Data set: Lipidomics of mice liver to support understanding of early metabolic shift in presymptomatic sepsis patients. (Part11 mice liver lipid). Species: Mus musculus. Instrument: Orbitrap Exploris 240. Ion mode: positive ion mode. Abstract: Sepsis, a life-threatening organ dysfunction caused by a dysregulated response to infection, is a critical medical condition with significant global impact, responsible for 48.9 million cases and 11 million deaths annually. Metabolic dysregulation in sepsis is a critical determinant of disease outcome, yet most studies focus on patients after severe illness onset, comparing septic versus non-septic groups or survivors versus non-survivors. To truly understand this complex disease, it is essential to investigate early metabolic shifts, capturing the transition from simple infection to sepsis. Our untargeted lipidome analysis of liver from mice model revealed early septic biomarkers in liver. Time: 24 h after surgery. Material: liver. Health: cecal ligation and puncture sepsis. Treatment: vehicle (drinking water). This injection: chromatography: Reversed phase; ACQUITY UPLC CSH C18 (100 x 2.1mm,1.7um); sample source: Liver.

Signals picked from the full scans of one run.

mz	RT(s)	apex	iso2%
1004.864	973	1.9e6	-
976.832	973	1.1e6	-
838.784	973	2.8e5	-
995.743	973	2.8e5	-
969.731	973	1.6e6	-
975.819	973	4.9e5	-
1100.312	974	6.7e5	-
808.738	974	2.5e5	-
787.677	974	1.9e5	-
1030.879	974	1.8e5	-
745.549	974	1.7e5	-
344.228	974	1.7e5	-
721.580	975	4.3e5	-
705.582	975	4.0e5	-
839.710	975	3.4e5	-
937.288	975	2.6e5	-
918.840	975	2.0e5	-
855.683	975	1.9e5	-
860.770	976	1.8e6	21
865.726	976	9.0e5	22
881.699	976	5.3e5	30
216.923	977	2.6e5	-
886.786	977	1.7e6	-
891.741	977	1.1e6	20
1006.878	977	8.2e5	31
907.715	977	6.6e5	29
992.863	977	3.7e5	38
955.772	978	1.0e6	24
933.731	978	2.4e5	-
945.731	979	1.5e6	-
912.801	979	7.4e5	-
917.757	979	3.7e5	-
967.851	979	5.4e5	-
685.436	979	2.0e5	-
706.586	979	1.9e5	-
833.747	981	6.3e5	-
856.818	981	5.4e5	-
870.832	981	4.7e5	-
1137.321	981	4.5e5	-
855.814	981	4.3e5	-
899.874	981	2.7e5	-
902.743	981	2.2e5	-
828.792	982	1.3e6	-
884.854	982	7.4e5	-
827.710	982	6.9e5	-
801.694	982	5.3e5	-
843.684	982	3.4e5	-
974.297	982	3.2e5	-
849.725	982	2.9e5	-
913.892	982	2.4e5	-
822.754	983	2.0e6	24
796.739	983	1.2e6	16
852.799	983	6.5e5	-
864.800	983	3.9e5	-
817.607	983	2.5e5	-
724.043	983	1.9e5	-
869.700	983	2.0e6	28
778.915	983	1.7e5	-
716.524	984	3.4e5	-
242.121	984	3.1e5	-
720.536	984	2.8e5	-
220.935	984	2.3e5	-
572.437	984	2.2e5	-
939.699	984	1.6e5	-
723.535	985	5.4e5	-
937.700	985	4.2e5	-
484.384	985	3.7e5	-
496.421	985	3.1e5	-
848.516	985	2.7e5	-
925.743	985	2.5e5	-
540.447	985	2.5e5	-
616.463	985	2.4e5	-
274.274	985	2.3e5	-
600.468	985	2.3e5	-
662.831	985	2.2e5	-
371.101	985	2.2e5	-
1015.714	985	2.1e5	-
674.500	985	2.0e5	-
584.473	985	1.9e5	-
818.596	985	1.7e5	-
203.086	985	8.6e5	-
915.815	985	7.1e5	-
964.718	985	7.1e5	-
970.876	985	7.1e5	-
973.744	985	5.7e5	-
948.733	985	5.4e5	-
888.802	985	5.2e5	-
963.712	985	4.9e5	-
749.548	985	3.7e5	-
533.279	985	3.3e5	-
837.292	985	3.3e5	-
810.602	985	3.2e5	-
745.051	985	3.0e5	-
769.565	985	3.0e5	-
752.560	985	2.9e5	-
856.303	985	2.9e5	-
227.450	985	2.8e5	-
682.179	985	2.0e5	-
527.435	985	2.0e5	-
598.454	985	2.0e5	-
225.203	985	2.0e5	-
408.368	985	1.9e5	-
354.285	985	1.8e5	-
514.395	985	1.8e5	-
218.699	985	1.7e5	-
990.733	986	3.9e5	-
914.818	986	3.2e5	-
992.739	986	2.9e5	-
452.395	986	2.5e5	-
721.206	986	2.5e5	-
690.500	986	2.4e5	-
394.353	986	2.2e5	-
558.422	986	2.1e5	-
614.484	986	2.0e5	-
396.332	986	1.9e5	-
426.342	986	1.9e5	-
782.081	986	1.8e5	-
954.848	987	9.3e5	-
968.864	987	8.5e5	-
1174.329	987	3.0e5	-
424.363	987	2.4e5	-
470.369	987	1.9e5	-
982.880	987	1.5e6	-
947.739	987	8.6e5	-
804.490	987	2.1e5	-
777.573	987	1.7e5	-
931.774	988	1.5e6	22
272.944	988	1.6e5	-
955.773	990	3.9e5	-
971.748	990	3.1e5	-
1006.881	990	2.3e5	-
929.759	990	2.2e5	-
980.863	990	2.0e5	-
1010.808	990	1.8e5	-
278.893	991	2.0e5	-
810.755	991	5.3e5	18
867.741	991	3.4e5	19
815.710	991	3.4e5	-
705.583	991	3.1e5	14
836.770	991	2.7e5	-
831.684	991	1.6e5	-
862.786	992	5.8e5	24
866.817	992	3.3e5	19
953.835	992	2.2e5	-
957.788	993	1.9e5	-
883.715	993	1.9e5	-
888.802	993	9.8e5	-
1211.840	993	4.8e5	-
909.731	993	3.3e5	30
970.880	993	2.8e5	-
1211.339	993	2.0e5	-
893.757	994	6.7e5	20
914.817	994	5.8e5	-
919.772	994	3.2e5	25
935.746	994	2.3e5	39
1248.850	999	3.6e5	-
759.568	999	2.3e5	-
871.715	1000	8.4e5	20
829.725	1000	7.2e5	15
762.560	1000	2.3e5	-
733.544	1000	1.9e5	-
855.741	1001	1.7e6	28
824.770	1001	1.4e6	19
880.832	1001	9.5e5	14
892.833	1001	8.3e5	-
957.868	1001	3.7e5	-
917.829	1001	2.8e5	-
943.844	1001	2.4e5	-
839.623	1001	2.1e5	-
701.526	1001	2.1e5	-
984.895	1001	1.1e6	40
949.761	1001	6.6e5	23
970.880	1001	4.8e5	-
866.818	1001	3.3e5	-
845.700	1001	2.9e5	-
933.788	1002	1.1e6	24
770.565	1002	1.7e5	-
1085.325	1003	2.1e5	-
843.742	1009	2.0e5	-
838.786	1009	3.5e5	19
890.817	1009	2.4e5	-
1322.869	1009	2.0e5	-
894.849	1010	3.2e5	31
916.831	1010	2.1e5	-
946.880	1010	1.8e5	-
675.678	1011	1.2e6	14
680.634	1011	8.1e5	12
1354.251	1011	6.2e5	53
696.608	1011	4.1e5	20
1332.318	1011	3.3e5	-
1026.995	1011	2.1e5	-
1337.265	1012	3.5e5	-
774.690	1013	2.0e5	-
930.848	1016	3.7e5	-
935.805	1016	2.3e5	25
986.911	1016	2.1e5	31
904.833	1017	7.8e5	27
878.817	1017	4.7e5	-
909.788	1017	4.6e5	21
960.895	1017	4.4e5	22
